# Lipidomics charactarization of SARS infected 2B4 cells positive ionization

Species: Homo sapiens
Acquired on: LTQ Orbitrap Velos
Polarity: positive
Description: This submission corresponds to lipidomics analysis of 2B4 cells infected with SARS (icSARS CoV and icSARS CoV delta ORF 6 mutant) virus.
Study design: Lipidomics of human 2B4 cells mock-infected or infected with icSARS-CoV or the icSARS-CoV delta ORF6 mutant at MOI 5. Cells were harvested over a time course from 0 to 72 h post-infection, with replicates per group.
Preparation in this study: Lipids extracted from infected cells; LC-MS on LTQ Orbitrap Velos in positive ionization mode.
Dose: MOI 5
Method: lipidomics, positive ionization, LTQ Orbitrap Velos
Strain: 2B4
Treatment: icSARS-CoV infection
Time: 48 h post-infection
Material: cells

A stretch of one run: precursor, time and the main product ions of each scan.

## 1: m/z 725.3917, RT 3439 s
* 333.318 -> 26
* 339.971 -> 19
* 351.322 -> 100
* 361.246 -> 10
* 362.252 -> 13
* 364.248 -> 44
* 365.254 -> 36
* 600.536 -> 3
* 666.510 -> 16
* 669.598 -> 8
* 681.540 -> 3
* 706.783 -> 4
* 707.732 -> 30
* 708.402 -> 47

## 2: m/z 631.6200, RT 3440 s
* 252.267 -> 7
* 253.271 -> 3
* 264.267 -> 100
* 265.271 -> 45
* 282.278 -> 12
* 283.281 -> 6
* 631.621 -> 8

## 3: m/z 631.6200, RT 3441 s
* 264.254 -> 100
* 265.242 -> 31
* 282.247 -> 6
* 408.395 -> 3
* 600.662 -> 9
* 601.661 -> 9
* 612.663 -> 55
* 613.611 -> 56

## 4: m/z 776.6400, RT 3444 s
* 184.037 -> 100
* 184.979 -> 12
* 186.029 -> 4
* 385.290 -> 12
* 390.279 -> 8
* 392.308 -> 35
* 591.593 -> 10
* 635.634 -> 5
* 758.627 -> 7

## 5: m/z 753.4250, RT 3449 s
* 339.945 -> 17
* 361.324 -> 40
* 362.270 -> 6
* 364.238 -> 4
* 379.354 -> 100
* 392.268 -> 26
* 393.285 -> 22
* 709.609 -> 3
* 735.779 -> 16
* 736.410 -> 33

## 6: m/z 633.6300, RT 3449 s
* 264.276 -> 4
* 265.283 -> 7
* 266.275 -> 38
* 267.268 -> 14
* 284.282 -> 8
* 366.397 -> 3
* 614.711 -> 76
* 615.639 -> 100
* 616.453 -> 5

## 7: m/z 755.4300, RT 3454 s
* 340.000 -> 13
* 340.973 -> 11
* 341.962 -> 17
* 361.342 -> 38
* 363.380 -> 27
* 379.352 -> 100
* 380.393 -> 46
* 381.389 -> 81
* 392.305 -> 12
* 393.324 -> 11
* 614.701 -> 7
* 696.511 -> 10
* 737.719 -> 22
* 738.408 -> 83

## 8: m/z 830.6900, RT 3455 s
* 184.009 -> 93
* 184.998 -> 15
* 687.659 -> 7
* 688.705 -> 12
* 689.664 -> 100
* 771.545 -> 4
* 787.597 -> 6
* 812.710 -> 4

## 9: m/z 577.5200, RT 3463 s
* 135.045 -> 9
* 137.088 -> 7
* 149.078 -> 10
* 165.168 -> 9
* 237.219 -> 10
* 239.184 -> 53
* 247.237 -> 20
* 265.217 -> 100
* 313.295 -> 7
* 321.238 -> 36
* 503.465 -> 25
* 521.471 -> 7
* 559.588 -> 12
* 568.853 -> 9

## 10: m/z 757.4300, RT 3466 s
* 96.089 -> 4
* 97.100 -> 4
* 123.116 -> 4
* 146.981 -> 12
* 184.072 -> 100
* 185.075 -> 11
* 230.757 -> 4
* 446.230 -> 4
* 464.842 -> 4
* 494.519 -> 4
* 560.455 -> 4
* 572.596 -> 4
* 574.478 -> 5
* 637.105 -> 4

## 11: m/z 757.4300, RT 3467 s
* 184.009 -> 26
* 341.974 -> 15
* 362.359 -> 17
* 363.361 -> 25
* 379.382 -> 22
* 380.355 -> 53
* 381.371 -> 100
* 382.386 -> 19
* 383.463 -> 12
* 603.673 -> 11
* 697.511 -> 52
* 698.532 -> 36
* 739.736 -> 23
* 740.440 -> 52

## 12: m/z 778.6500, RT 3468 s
* 146.981 -> 5
* 184.072 -> 100
* 185.076 -> 23
* 186.077 -> 9
* 654.612 -> 21

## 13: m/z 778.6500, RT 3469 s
* 183.998 -> 62
* 184.980 -> 18
* 186.012 -> 6
* 387.272 -> 40
* 390.270 -> 9
* 392.286 -> 92
* 393.318 -> 7
* 418.284 -> 6
* 593.602 -> 4
* 637.569 -> 17
* 654.631 -> 100
* 655.646 -> 11
* 743.553 -> 8
* 760.597 -> 20

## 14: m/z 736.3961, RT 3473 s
* 184.072 -> 100
* 185.076 -> 25
* 186.077 -> 11

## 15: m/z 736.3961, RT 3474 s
* 184.016 -> 100
* 185.012 -> 29
* 186.026 -> 8
* 378.266 -> 5
* 425.380 -> 7
* 426.467 -> 3
* 551.590 -> 3
* 595.626 -> 24
* 612.707 -> 5
* 701.643 -> 8
* 718.607 -> 7
* 719.526 -> 4

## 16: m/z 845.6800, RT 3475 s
* 184.038 -> 100
* 184.978 -> 16
* 459.324 -> 4
* 507.383 -> 6
* 585.544 -> 7
* 660.670 -> 33
* 705.551 -> 4
* 785.667 -> 4
* 786.679 -> 7
* 787.565 -> 6
* 827.795 -> 7
* 828.670 -> 4

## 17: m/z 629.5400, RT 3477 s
* 163.104 -> 4
* 264.226 -> 28
* 267.228 -> 5
* 271.285 -> 10
* 282.230 -> 4
* 289.211 -> 6
* 327.353 -> 4
* 341.306 -> 100
* 342.286 -> 42
* 343.298 -> 24
* 345.284 -> 27
* 555.543 -> 3
* 611.554 -> 9
* 612.607 -> 27

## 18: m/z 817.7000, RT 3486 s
* 184.017 -> 100
* 185.030 -> 24
* 186.045 -> 10
* 798.795 -> 4
* 799.726 -> 32

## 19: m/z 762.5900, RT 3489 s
* 184.028 -> 100
* 184.995 -> 23
* 186.009 -> 8
* 577.545 -> 11
* 621.572 -> 4

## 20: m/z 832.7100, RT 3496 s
* 184.033 -> 6
* 266.974 -> 7
* 281.029 -> 18
* 341.023 -> 4
* 355.074 -> 75
* 356.049 -> 15
* 429.100 -> 10
* 503.086 -> 12
* 577.130 -> 4
* 668.715 -> 10
* 669.726 -> 31
* 670.704 -> 100
* 671.326 -> 6
* 815.022 -> 6

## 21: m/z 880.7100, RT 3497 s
* 184.016 -> 100
* 184.955 -> 9
* 186.094 -> 4
* 579.701 -> 3
* 592.590 -> 3
* 621.609 -> 4
* 739.717 -> 17
* 793.564 -> 3
* 798.712 -> 4
* 821.708 -> 5
* 862.654 -> 4
* 863.575 -> 6

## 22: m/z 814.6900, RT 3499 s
* 184.005 -> 100
* 185.094 -> 5
* 629.557 -> 9
* 650.666 -> 4
* 651.630 -> 20
* 652.666 -> 8
* 755.640 -> 10
* 796.706 -> 7
* 797.741 -> 13

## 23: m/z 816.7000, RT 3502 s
* 184.016 -> 100
* 184.963 -> 11
* 797.706 -> 9
* 798.713 -> 22

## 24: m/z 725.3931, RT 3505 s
* 333.294 -> 26
* 339.980 -> 22
* 351.305 -> 100
* 361.243 -> 15
* 362.233 -> 16
* 364.227 -> 58
* 365.244 -> 46
* 627.648 -> 3
* 666.503 -> 28
* 669.488 -> 6
* 682.513 -> 4
* 706.727 -> 4
* 707.737 -> 31
* 708.394 -> 52

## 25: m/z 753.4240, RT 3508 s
* 339.983 -> 15
* 361.367 -> 28
* 379.355 -> 100
* 392.285 -> 5
* 393.273 -> 5
* 735.760 -> 12
* 736.443 -> 34

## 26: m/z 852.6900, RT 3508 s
* 95.085 -> 3
* 184.073 -> 100
* 425.397 -> 17
* 711.625 -> 9
* 852.685 -> 76

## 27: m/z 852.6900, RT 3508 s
* 184.043 -> 5
* 711.683 -> 100
* 712.409 -> 4

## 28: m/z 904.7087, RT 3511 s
* 183.995 -> 100
* 592.462 -> 6
* 603.608 -> 4
* 605.653 -> 6
* 721.557 -> 3
* 763.686 -> 3
* 768.668 -> 9
* 845.696 -> 15
* 887.850 -> 5

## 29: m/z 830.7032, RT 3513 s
* 184.072 -> 100
* 185.076 -> 13
* 186.077 -> 3
* 266.283 -> 5
* 284.293 -> 8
* 650.641 -> 44

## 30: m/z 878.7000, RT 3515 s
* 184.004 -> 66
* 737.694 -> 100
* 819.731 -> 3

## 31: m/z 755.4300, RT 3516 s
* 340.000 -> 18
* 342.010 -> 17
* 361.408 -> 40
* 362.332 -> 15
* 363.394 -> 36
* 379.363 -> 92
* 380.369 -> 53
* 381.445 -> 93
* 392.268 -> 29
* 393.280 -> 37
* 614.596 -> 38
* 696.573 -> 43
* 737.549 -> 42
* 738.481 -> 100

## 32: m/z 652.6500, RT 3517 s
* 284.291 -> 4
* 285.296 -> 4
* 633.107 -> 4
* 633.772 -> 100
* 634.661 -> 96
* 635.465 -> 5

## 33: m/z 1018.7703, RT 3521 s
* 676.827 -> 12
* 694.788 -> 12
* 832.505 -> 11
* 836.196 -> 10
* 854.715 -> 23
* 856.835 -> 14
* 882.549 -> 18
* 933.692 -> 24
* 934.530 -> 13
* 950.012 -> 16
* 969.939 -> 17
* 983.701 -> 27
* 984.869 -> 30
* 1000.792 -> 100

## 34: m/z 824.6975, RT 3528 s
* 146.981 -> 3
* 184.072 -> 100
* 185.076 -> 5
* 252.267 -> 7
* 264.267 -> 36
* 266.283 -> 8
* 278.283 -> 44
* 280.298 -> 9
* 292.298 -> 51
* 310.309 -> 3
* 644.630 -> 10
* 646.645 -> 5

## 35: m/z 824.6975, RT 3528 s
* 184.020 -> 7
* 632.682 -> 5
* 644.674 -> 100
* 645.389 -> 4
* 646.669 -> 11
* 662.658 -> 44
* 683.637 -> 10
* 765.609 -> 14

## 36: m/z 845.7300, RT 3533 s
* 184.007 -> 100
* 184.986 -> 22
* 186.027 -> 5
* 660.656 -> 8
* 786.582 -> 3
* 826.751 -> 5
* 827.787 -> 13

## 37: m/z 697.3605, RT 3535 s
* 305.356 -> 11
* 311.285 -> 10
* 323.297 -> 70
* 339.980 -> 16
* 573.549 -> 8
* 599.611 -> 6
* 641.499 -> 14
* 678.693 -> 28
* 680.113 -> 100

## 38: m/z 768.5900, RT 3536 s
* 184.041 -> 31
* 627.580 -> 100
* 709.564 -> 19

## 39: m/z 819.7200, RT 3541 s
* 184.011 -> 100
* 184.981 -> 25
* 186.001 -> 10
* 463.286 -> 6
* 634.611 -> 12
* 760.579 -> 4
* 801.753 -> 14

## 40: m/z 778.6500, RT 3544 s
* 184.025 -> 55
* 185.041 -> 15
* 186.027 -> 6
* 387.263 -> 36
* 390.288 -> 10
* 392.285 -> 91
* 393.233 -> 7
* 418.324 -> 5
* 637.585 -> 19
* 654.658 -> 100
* 655.654 -> 15
* 743.651 -> 21
* 760.599 -> 21
* 761.659 -> 5

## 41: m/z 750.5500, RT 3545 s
* 184.019 -> 21
* 185.016 -> 5
* 266.251 -> 3
* 359.315 -> 8
* 361.240 -> 16
* 364.247 -> 100
* 365.264 -> 7
* 366.260 -> 3
* 387.267 -> 44
* 390.252 -> 66
* 392.284 -> 28
* 609.475 -> 14
* 626.625 -> 4
* 732.580 -> 32

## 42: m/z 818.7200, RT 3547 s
* 184.019 -> 100
* 185.014 -> 14
* 633.623 -> 3
* 800.749 -> 11

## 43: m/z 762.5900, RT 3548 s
* 184.016 -> 100
* 185.018 -> 24
* 186.019 -> 8
* 577.560 -> 22

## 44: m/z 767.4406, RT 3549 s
* 184.007 -> 34
* 339.957 -> 14
* 375.371 -> 37
* 393.361 -> 100
* 625.505 -> 5
* 626.553 -> 49
* 642.615 -> 4
* 707.510 -> 14
* 708.537 -> 7
* 723.487 -> 3
* 749.730 -> 11
* 750.446 -> 28

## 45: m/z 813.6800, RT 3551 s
* 184.011 -> 99
* 339.271 -> 14
* 340.262 -> 12
* 390.263 -> 11
* 391.253 -> 9
* 446.320 -> 6
* 447.323 -> 6
* 474.384 -> 83
* 475.380 -> 100
* 627.626 -> 7
* 628.559 -> 62
* 651.757 -> 8
* 672.652 -> 7
* 795.691 -> 49

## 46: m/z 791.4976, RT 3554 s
* 184.030 -> 38
* 185.019 -> 6
* 321.947 -> 15
* 417.456 -> 47
* 435.441 -> 100
* 605.632 -> 11
* 606.609 -> 100
* 650.588 -> 11
* 773.855 -> 6
* 774.513 -> 17

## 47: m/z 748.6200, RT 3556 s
* 184.020 -> 100
* 185.015 -> 7
* 364.232 -> 34
* 385.249 -> 14
* 390.261 -> 3
* 607.586 -> 14
* 730.542 -> 8

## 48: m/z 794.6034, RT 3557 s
* 184.000 -> 100
* 264.204 -> 30
* 376.358 -> 4
* 418.482 -> 4
* 436.489 -> 6
* 523.459 -> 5
* 526.323 -> 3
* 614.622 -> 64
* 616.708 -> 8
* 632.647 -> 18
* 653.563 -> 73
* 735.512 -> 25
* 776.701 -> 4
* 777.558 -> 4

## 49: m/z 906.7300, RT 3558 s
* 184.023 -> 100
* 592.523 -> 8
* 646.620 -> 4
* 723.814 -> 6
* 770.616 -> 4
* 775.695 -> 4
* 847.689 -> 6
* 889.614 -> 7

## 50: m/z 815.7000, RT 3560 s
* 184.013 -> 100
* 652.707 -> 10
* 653.669 -> 72
* 797.707 -> 24

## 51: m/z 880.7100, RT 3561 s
* 184.002 -> 100
* 185.003 -> 5
* 579.555 -> 4
* 592.543 -> 4
* 621.646 -> 3
* 739.661 -> 20
* 793.591 -> 4
* 821.627 -> 8
* 862.569 -> 4
* 863.585 -> 9

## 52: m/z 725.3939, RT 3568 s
* 333.370 -> 28
* 339.991 -> 20
* 351.326 -> 100
* 361.238 -> 18
* 362.246 -> 22
* 364.236 -> 83
* 365.234 -> 70
* 601.540 -> 5
* 627.580 -> 5
* 666.503 -> 42
* 669.578 -> 5
* 682.594 -> 5
* 707.676 -> 43
* 708.397 -> 50

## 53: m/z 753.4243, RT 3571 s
* 339.965 -> 16
* 361.328 -> 45
* 362.244 -> 9
* 364.226 -> 5
* 365.301 -> 4
* 379.355 -> 100
* 390.278 -> 3
* 392.290 -> 33
* 393.294 -> 29
* 612.658 -> 5
* 697.496 -> 5
* 734.939 -> 4
* 736.185 -> 50

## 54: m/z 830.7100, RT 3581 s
* 184.027 -> 100
* 185.016 -> 13
* 645.611 -> 3
* 668.675 -> 56
* 689.666 -> 15
* 771.584 -> 5
* 811.855 -> 5
* 812.769 -> 16

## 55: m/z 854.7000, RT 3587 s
* 184.029 -> 100
* 504.450 -> 4
* 655.611 -> 4
* 692.733 -> 10
* 712.759 -> 4
* 713.687 -> 99
* 794.629 -> 11
* 795.618 -> 10
* 796.638 -> 10
* 837.583 -> 3

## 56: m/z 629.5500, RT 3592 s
* 163.170 -> 3
* 175.136 -> 3
* 264.222 -> 30
* 267.242 -> 7
* 271.182 -> 9
* 289.205 -> 6
* 292.242 -> 7
* 341.288 -> 100
* 342.270 -> 44
* 343.272 -> 26
* 345.262 -> 27
* 555.527 -> 4
* 611.405 -> 7
* 612.488 -> 7

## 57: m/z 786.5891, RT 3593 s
* 184.020 -> 83
* 339.262 -> 8
* 364.263 -> 6
* 367.315 -> 4
* 390.272 -> 4
* 392.266 -> 100
* 392.966 -> 4
* 395.352 -> 36
* 420.310 -> 17
* 423.375 -> 3
* 448.364 -> 47
* 474.367 -> 10
* 645.599 -> 4
* 768.644 -> 23

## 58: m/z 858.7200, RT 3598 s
* 183.984 -> 100
* 184.960 -> 19
* 186.010 -> 4
* 282.929 -> 10
* 474.334 -> 8
* 577.551 -> 5
* 673.550 -> 8
* 696.630 -> 12
* 717.650 -> 15
* 771.542 -> 5
* 799.653 -> 8
* 815.611 -> 16
* 816.611 -> 6
* 840.688 -> 18

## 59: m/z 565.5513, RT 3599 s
* 113.060 -> 9
* 127.065 -> 13
* 141.082 -> 16
* 155.092 -> 18
* 169.089 -> 28
* 183.143 -> 22
* 197.206 -> 15
* 239.192 -> 20
* 253.198 -> 46
* 281.265 -> 15
* 291.238 -> 36
* 297.229 -> 31
* 309.270 -> 100
* 547.469 -> 10

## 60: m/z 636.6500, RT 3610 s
* 268.261 -> 19
* 269.268 -> 21
* 270.269 -> 5
* 286.259 -> 4
* 287.270 -> 4
* 581.279 -> 4
* 617.690 -> 42
* 618.677 -> 100
* 619.698 -> 4

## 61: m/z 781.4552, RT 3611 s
* 339.985 -> 12
* 389.383 -> 36
* 407.401 -> 100
* 656.692 -> 5
* 657.742 -> 3
* 763.600 -> 4
* 764.428 -> 23

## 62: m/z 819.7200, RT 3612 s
* 184.037 -> 100
* 185.018 -> 26
* 186.046 -> 8
* 634.611 -> 6
* 673.811 -> 3
* 695.755 -> 6
* 801.789 -> 14
* 819.714 -> 3

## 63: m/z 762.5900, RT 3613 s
* 184.036 -> 100
* 185.031 -> 25
* 186.003 -> 10
* 577.549 -> 30
* 621.701 -> 4

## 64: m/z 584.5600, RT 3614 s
* 244.107 -> 9
* 270.240 -> 4
* 297.287 -> 3
* 298.270 -> 57
* 299.274 -> 100
* 300.261 -> 38
* 311.254 -> 52
* 312.251 -> 79
* 313.240 -> 45
* 314.300 -> 5
* 524.543 -> 11
* 528.397 -> 3
* 566.494 -> 30
* 567.475 -> 26

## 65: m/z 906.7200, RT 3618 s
* 183.996 -> 100
* 184.984 -> 10
* 283.063 -> 4
* 341.056 -> 5
* 355.156 -> 8
* 429.128 -> 16
* 646.529 -> 6
* 723.789 -> 4
* 765.773 -> 17
* 770.602 -> 6
* 821.644 -> 6
* 847.676 -> 6
* 888.590 -> 8
* 889.627 -> 4

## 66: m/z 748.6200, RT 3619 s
* 184.035 -> 100
* 185.014 -> 8
* 186.004 -> 3
* 364.237 -> 56
* 385.260 -> 25
* 390.369 -> 5
* 563.636 -> 4
* 607.592 -> 18
* 730.540 -> 11

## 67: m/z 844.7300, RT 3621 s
* 184.008 -> 64
* 184.992 -> 6
* 459.292 -> 4
* 505.246 -> 3
* 506.236 -> 5
* 659.637 -> 40
* 665.680 -> 3
* 682.706 -> 100
* 703.669 -> 3
* 785.589 -> 8
* 786.633 -> 3
* 826.727 -> 10
* 827.569 -> 3
* 844.724 -> 4

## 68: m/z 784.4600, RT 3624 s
* 184.031 -> 35
* 341.990 -> 16
* 389.404 -> 8
* 390.427 -> 41
* 391.444 -> 9
* 392.450 -> 8
* 407.441 -> 34
* 408.427 -> 100
* 409.425 -> 34
* 410.422 -> 25
* 600.553 -> 6
* 724.536 -> 16
* 725.554 -> 22
* 767.365 -> 39

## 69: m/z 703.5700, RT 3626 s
* 184.009 -> 100
* 339.253 -> 3
* 340.241 -> 4
* 364.218 -> 13
* 365.227 -> 13
* 685.595 -> 21

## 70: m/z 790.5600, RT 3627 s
* 184.037 -> 36
* 185.029 -> 5
* 605.573 -> 100
* 606.281 -> 4
* 649.607 -> 16

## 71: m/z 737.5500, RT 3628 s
* 184.039 -> 78
* 184.989 -> 40
* 186.086 -> 27
* 263.242 -> 65
* 475.378 -> 15
* 591.684 -> 56
* 601.455 -> 26
* 613.479 -> 71
* 639.585 -> 22
* 679.645 -> 21
* 681.584 -> 100
* 702.633 -> 50
* 719.827 -> 54
* 720.667 -> 33

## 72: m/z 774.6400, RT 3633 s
* 184.032 -> 100
* 385.313 -> 4
* 390.276 -> 11
* 633.609 -> 16
* 731.545 -> 7

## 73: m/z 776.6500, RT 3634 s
* 183.992 -> 100
* 184.968 -> 5
* 385.233 -> 16
* 387.265 -> 4
* 390.226 -> 12
* 392.256 -> 46
* 577.512 -> 4
* 591.537 -> 24
* 635.588 -> 6
* 758.541 -> 9

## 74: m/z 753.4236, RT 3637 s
* 339.987 -> 18
* 361.327 -> 51
* 362.278 -> 20
* 364.258 -> 12
* 365.253 -> 10
* 379.360 -> 100
* 390.388 -> 7
* 392.283 -> 74
* 393.298 -> 62
* 612.550 -> 12
* 709.589 -> 8
* 710.649 -> 5
* 735.647 -> 38
* 736.439 -> 40

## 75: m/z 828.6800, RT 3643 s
* 184.007 -> 100
* 629.562 -> 15
* 643.555 -> 3
* 666.701 -> 80
* 687.652 -> 45
* 769.545 -> 5
* 810.715 -> 6

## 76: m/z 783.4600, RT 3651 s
* 184.039 -> 28
* 341.057 -> 13
* 342.098 -> 11
* 389.383 -> 37
* 390.660 -> 13
* 391.484 -> 25
* 407.431 -> 97
* 408.420 -> 52
* 409.502 -> 100
* 600.512 -> 16
* 723.552 -> 58
* 724.614 -> 84
* 765.790 -> 13
* 766.541 -> 57

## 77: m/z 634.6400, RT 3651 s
* 95.085 -> 4
* 97.101 -> 4
* 252.267 -> 5
* 253.271 -> 6
* 264.267 -> 43
* 265.271 -> 49
* 266.283 -> 100
* 282.278 -> 7
* 283.281 -> 9
* 284.294 -> 5
* 368.387 -> 37
* 616.635 -> 13

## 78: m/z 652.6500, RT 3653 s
* 385.374 -> 3
* 633.686 -> 6
* 634.691 -> 100
* 635.606 -> 6

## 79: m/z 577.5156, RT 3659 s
* 135.038 -> 3
* 137.031 -> 2
* 149.155 -> 3
* 151.064 -> 3
* 165.093 -> 3
* 237.169 -> 4
* 239.162 -> 21
* 247.198 -> 8
* 265.213 -> 39
* 321.263 -> 11
* 503.502 -> 9
* 559.539 -> 4
* 568.971 -> 3
* 577.512 -> 100

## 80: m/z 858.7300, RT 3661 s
* 184.018 -> 100
* 185.034 -> 18
* 696.699 -> 87
* 697.328 -> 3
* 717.732 -> 3

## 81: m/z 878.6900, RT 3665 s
* 184.010 -> 17
* 579.677 -> 4
* 605.669 -> 4
* 695.743 -> 4
* 737.673 -> 5
* 819.668 -> 100
* 820.601 -> 3

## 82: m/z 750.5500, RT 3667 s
* 184.012 -> 15
* 185.032 -> 5
* 359.245 -> 8
* 361.250 -> 19
* 364.251 -> 100
* 365.225 -> 7
* 387.269 -> 45
* 390.275 -> 71
* 392.304 -> 27
* 609.551 -> 19
* 626.592 -> 5
* 707.513 -> 3
* 732.565 -> 34

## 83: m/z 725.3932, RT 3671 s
* 333.318 -> 15
* 339.973 -> 13
* 351.306 -> 61
* 361.293 -> 24
* 362.246 -> 30
* 364.239 -> 100
* 365.237 -> 80
* 601.591 -> 3
* 627.635 -> 8
* 666.517 -> 60
* 682.499 -> 7
* 706.897 -> 4
* 707.592 -> 31
* 708.373 -> 33

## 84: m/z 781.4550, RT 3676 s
* 339.973 -> 14
* 389.382 -> 42
* 392.295 -> 3
* 407.383 -> 100
* 408.003 -> 3
* 656.631 -> 4
* 657.715 -> 3
* 722.548 -> 4
* 764.267 -> 30

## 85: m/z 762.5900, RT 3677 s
* 184.015 -> 100
* 185.014 -> 24
* 186.005 -> 9
* 577.559 -> 28
* 621.637 -> 16

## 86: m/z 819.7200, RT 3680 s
* 184.011 -> 100
* 184.988 -> 21
* 186.008 -> 9
* 463.245 -> 15
* 548.490 -> 4
* 634.621 -> 26
* 673.731 -> 14
* 674.747 -> 5
* 678.725 -> 10
* 695.671 -> 14
* 760.586 -> 5
* 761.565 -> 4
* 801.686 -> 20
* 802.712 -> 5

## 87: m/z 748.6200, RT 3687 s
* 184.013 -> 100
* 185.012 -> 8
* 364.237 -> 71
* 385.239 -> 25
* 390.235 -> 5
* 563.600 -> 4
* 607.576 -> 20
* 730.555 -> 14

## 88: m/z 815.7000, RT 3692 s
* 184.041 -> 100
* 185.081 -> 4
* 630.567 -> 13
* 653.673 -> 5
* 757.597 -> 3
* 797.742 -> 19

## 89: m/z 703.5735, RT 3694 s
* 184.011 -> 100
* 339.295 -> 4
* 340.283 -> 4
* 364.255 -> 14
* 365.261 -> 15
* 685.598 -> 22

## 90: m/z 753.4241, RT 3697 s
* 339.964 -> 19
* 361.338 -> 45
* 362.257 -> 15
* 364.248 -> 10
* 365.244 -> 7
* 379.378 -> 100
* 392.278 -> 54
* 393.273 -> 44
* 612.590 -> 7
* 697.589 -> 10
* 709.575 -> 5
* 734.601 -> 7
* 735.771 -> 32
* 736.460 -> 31

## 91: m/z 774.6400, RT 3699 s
* 184.019 -> 100
* 184.909 -> 4
* 385.232 -> 4
* 390.276 -> 13
* 633.613 -> 14
* 731.547 -> 6
* 756.568 -> 3
